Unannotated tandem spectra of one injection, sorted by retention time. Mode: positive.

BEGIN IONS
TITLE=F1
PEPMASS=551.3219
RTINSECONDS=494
131.0877 29
133.1010 24
147.1168 24
165.0872 17
167.1028 21
180.1011 24
219.1295 27
239.1831 29
321.1172 21
335.2776 22
354.7427 18
492.3052 21
508.1685 18
511.3433 17
532.3075 100
533.3085 56
534.2912 19
548.1234 19
549.3236 23
549.3638 28
549.4061 18
551.3205 87
END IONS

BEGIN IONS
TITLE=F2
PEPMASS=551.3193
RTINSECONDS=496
119.0914 13
168.0714 16
192.1553 15
201.1698 14
203.1793 16
211.2596 14
229.1596 13
236.0351 14
259.1212 15
271.1320 15
275.1992 18
330.1707 14
433.2694 15
492.3062 14
513.1151 18
516.1014 14
532.3055 55
533.3115 24
548.3001 29
549.3006 49
549.3371 24
551.3226 100
END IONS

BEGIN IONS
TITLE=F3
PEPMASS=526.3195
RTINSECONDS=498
136.0394 13
145.1020 36
147.1166 20
149.1327 30
161.1331 13
199.1491 15
201.1650 22
213.1637 16
215.1806 28
227.1790 14
229.1600 13
236.0921 18
245.1528 14
309.2589 100
310.2616 27
319.2422 13
337.2536 23
339.2703 29
355.2642 53
356.2684 13
492.3137 34
493.3151 15
END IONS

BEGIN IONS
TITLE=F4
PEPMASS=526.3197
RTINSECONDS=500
109.1013 10
135.1178 11
136.0392 14
145.1021 40
147.1167 17
149.1329 19
161.1327 16
187.1499 12
199.1482 13
201.1629 15
213.1653 14
215.1810 22
236.0934 19
309.2587 100
310.2624 26
337.2542 25
339.2684 17
355.2657 42
356.2701 13
373.2751 12
492.3122 32
493.3177 10
END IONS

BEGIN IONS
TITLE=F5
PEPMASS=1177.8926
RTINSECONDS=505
155.0709 6
339.2690 9
357.2813 100
358.2855 30
359.2892 7
375.2911 21
376.2932 7
785.5978 10
786.5992 7
END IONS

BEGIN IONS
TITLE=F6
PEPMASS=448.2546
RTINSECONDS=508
95.0830 22
105.0707 21
107.0828 22
117.0725 27
119.0864 37
121.1052 24
131.0847 24
132.0108 100
135.1170 31
145.0997 28
147.1193 45
151.0758 24
152.0791 24
160.0451 28
163.1450 22
173.1320 29
177.0933 37
192.0303 25
246.1470 26
266.1006 23
388.2315 56
448.2521 41
END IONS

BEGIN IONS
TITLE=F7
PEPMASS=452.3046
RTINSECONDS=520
109.1008 13
127.0765 16
133.1019 16
136.0400 67
137.0954 18
145.1038 19
146.0655 13
147.1175 24
154.0508 100
203.1792 15
219.1400 24
228.7915 13
266.0703 14
266.1023 16
267.1382 13
355.2665 21
367.2213 15
398.2771 18
416.2822 40
434.2894 62
435.2925 15
452.2990 34
END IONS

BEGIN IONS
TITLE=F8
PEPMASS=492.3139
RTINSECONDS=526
105.0695 8
107.0858 9
121.1024 7
122.1004 6
149.1340 6
154.0499 7
160.0364 10
165.0911 19
167.0493 6
178.0486 9
179.0718 19
242.1178 10
243.1223 7
246.1101 7
260.1290 7
326.2412 8
336.2302 6
354.2457 40
355.2430 18
372.2547 100
373.2585 24
374.2604 11
END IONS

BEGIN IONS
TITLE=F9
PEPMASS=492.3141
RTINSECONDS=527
97.0655 8
105.0709 14
119.0857 12
121.1018 8
149.1352 8
151.0733 9
161.0998 8
161.1337 15
165.0937 14
179.0690 22
196.0618 10
205.1205 10
217.1161 8
242.1208 14
243.1220 8
260.1257 13
261.1379 9
354.2449 34
355.2513 15
372.2554 100
373.2595 23
374.2656 8
END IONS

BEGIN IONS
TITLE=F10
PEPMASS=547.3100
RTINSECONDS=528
135.1182 21
154.0501 14
211.1476 14
215.1844 11
229.1597 12
229.1933 11
236.0932 19
321.2600 11
339.2688 30
340.2710 16
384.2130 13
492.0822 16
492.3119 100
493.3131 21
510.0985 34
511.3239 16
520.2988 14
522.2876 18
528.1044 20
529.1044 11
532.3077 46
533.3088 20
END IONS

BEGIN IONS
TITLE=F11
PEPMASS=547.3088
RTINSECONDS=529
109.1022 16
136.0392 25
161.1337 37
211.1484 22
215.1778 21
229.1606 18
236.0953 17
321.2579 24
339.2716 66
382.2057 21
474.2999 19
492.0902 19
492.3145 100
493.3168 51
494.3303 15
510.0939 37
522.2870 15
528.1033 43
529.1083 16
532.3088 84
533.3089 21
545.3508 23
END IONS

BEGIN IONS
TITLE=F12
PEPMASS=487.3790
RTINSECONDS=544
94.9234 4
137.0627 6
143.0874 4
171.1193 5
187.1452 5
189.1271 5
196.0578 6
197.1336 4
201.1678 7
234.1604 5
260.1696 5
261.1856 4
274.1798 11
277.1885 4
292.1913 10
293.1963 4
342.1835 5
364.0776 4
372.2520 4
470.3370 5
485.3308 10
487.3783 100
END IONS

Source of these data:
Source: Homo sapiens
MS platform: maXis
Study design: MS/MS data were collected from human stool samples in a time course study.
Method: maXis instrument, MS/MS
Material: stool
Title: Human Stool Study from Human Stool
MassIVE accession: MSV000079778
